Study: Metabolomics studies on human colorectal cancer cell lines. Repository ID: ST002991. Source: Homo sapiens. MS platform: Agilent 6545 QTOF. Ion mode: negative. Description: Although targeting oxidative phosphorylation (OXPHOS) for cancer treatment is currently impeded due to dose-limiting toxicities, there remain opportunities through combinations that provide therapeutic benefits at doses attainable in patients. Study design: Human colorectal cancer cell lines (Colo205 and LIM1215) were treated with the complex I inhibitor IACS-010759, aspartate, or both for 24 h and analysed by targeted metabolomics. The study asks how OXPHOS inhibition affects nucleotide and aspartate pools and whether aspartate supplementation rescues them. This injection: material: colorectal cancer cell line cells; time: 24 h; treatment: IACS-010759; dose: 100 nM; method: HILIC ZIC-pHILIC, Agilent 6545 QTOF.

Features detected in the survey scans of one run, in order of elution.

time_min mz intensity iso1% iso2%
14.31 331.000 2.6e3 - -
14.32 175.062 3.6e3 - -
14.32 247.445 2.4e3 - -
14.33 120.053 4.7e3 - -
14.33 211.078 2.3e3 - -
14.34 211.061 4.1e3 - -
14.35 325.204 2.1e3 - -
14.35 295.003 2.0e3 - -
14.37 288.020 2.1e3 - -
14.38 174.958 5.3e3 - -
14.38 267.051 2.8e3 - -
14.39 247.456 2.3e3 - -
14.40 162.041 2.2e3 - -
14.41 173.098 2.6e3 - -
14.41 132.030 2.5e3 - -
14.42 173.082 4.7e3 - -
14.43 251.101 5.1e3 - -
14.43 251.120 2.6e3 - -
14.43 156.944 2.0e3 - -
14.44 544.993 2.4e3 - -
14.47 232.943 5.1e3 - -
14.48 378.098 2.8e3 - -
14.49 96.990 3.0e3 - -
14.53 240.005 3.2e3 - -
14.53 207.029 2.2e3 - -
14.57 288.054 3.0e3 - -
14.57 603.986 2.1e3 - -
14.58 111.033 5.6e3 - -
14.58 444.995 3.3e3 - -
14.59 386.995 2.9e3 - -
14.59 156.946 2.1e3 - -
14.60 137.034 7.4e3 - -
14.60 386.972 5.2e3 - -
14.60 333.995 4.0e3 - -
14.61 238.007 9.0e3 - -
14.61 287.072 8.9e3 20 -
14.61 117.019 4.9e3 - -
14.61 137.049 3.3e3 - -
14.61 562.899 2.9e3 - -
14.62 75.009 9.0e3 - -
14.62 335.011 7.1e3 - -
14.62 117.033 2.8e3 - -
14.62 494.993 2.4e3 - -
14.64 279.053 4.4e3 - -
14.64 75.020 4.2e3 - -
14.64 201.077 2.2e3 - -
14.64 334.016 2.0e3 - -
14.66 309.014 6.5e3 24 -
14.67 240.006 3.6e3 - -
14.67 241.005 2.2e3 - -
14.67 220.008 2.1e3 - -
14.67 279.073 2.0e3 - -
14.68 317.002 6.1e3 - -
14.68 330.979 4.8e3 - -
14.68 238.025 4.5e3 - -
14.68 258.940 3.3e3 - -
14.69 85.041 8.3e3 - -
14.69 240.023 2.3e3 - -
14.69 294.087 2.1e3 - -
14.70 394.997 4.0e3 - -
14.73 295.084 7.2e3 18 -
14.73 295.104 3.6e3 - -
14.74 315.984 3.4e3 - -
14.74 355.035 2.4e3 - -
14.75 130.023 2.1e3 - -
14.76 202.067 4.5e3 - -
14.76 255.035 2.9e3 - -
14.76 405.103 2.0e3 - -
14.77 444.995 2.9e3 - -
14.78 317.982 2.5e3 - -
14.79 151.076 5.2e3 - -
14.81 383.121 7.5e3 23 -
14.81 187.061 3.7e3 - -
14.81 308.012 2.6e3 - -
14.82 167.036 5.2e3 - -
14.82 418.098 2.9e3 - -
14.82 305.044 2.8e3 - -
14.82 242.059 2.4e3 - -
14.83 242.041 3.1e3 - -
14.83 201.076 2.2e3 - -
14.84 560.899 7.0e3 - -
14.85 202.048 9.5e3 - -
14.85 203.055 3.0e3 - -
14.85 245.003 2.4e3 - -
14.86 383.144 3.6e3 32 -
14.87 140.072 3.1e3 - -
14.87 356.031 2.5e3 - -
14.88 101.025 3.7e3 - -
14.88 247.449 2.3e3 - -
14.90 218.022 2.4e3 - -
14.92 71.024 8.7e3 - -
14.92 171.012 4.3e3 - -
14.92 101.037 2.1e3 - -
14.92 250.977 2.1e3 - -
14.92 154.056 2.1e3 - -
14.93 353.101 2.1e3 - -
14.94 170.997 6.8e3 - -
14.94 191.055 2.2e3 - -
14.95 355.056 2.8e3 - -
14.95 246.065 2.4e3 - -
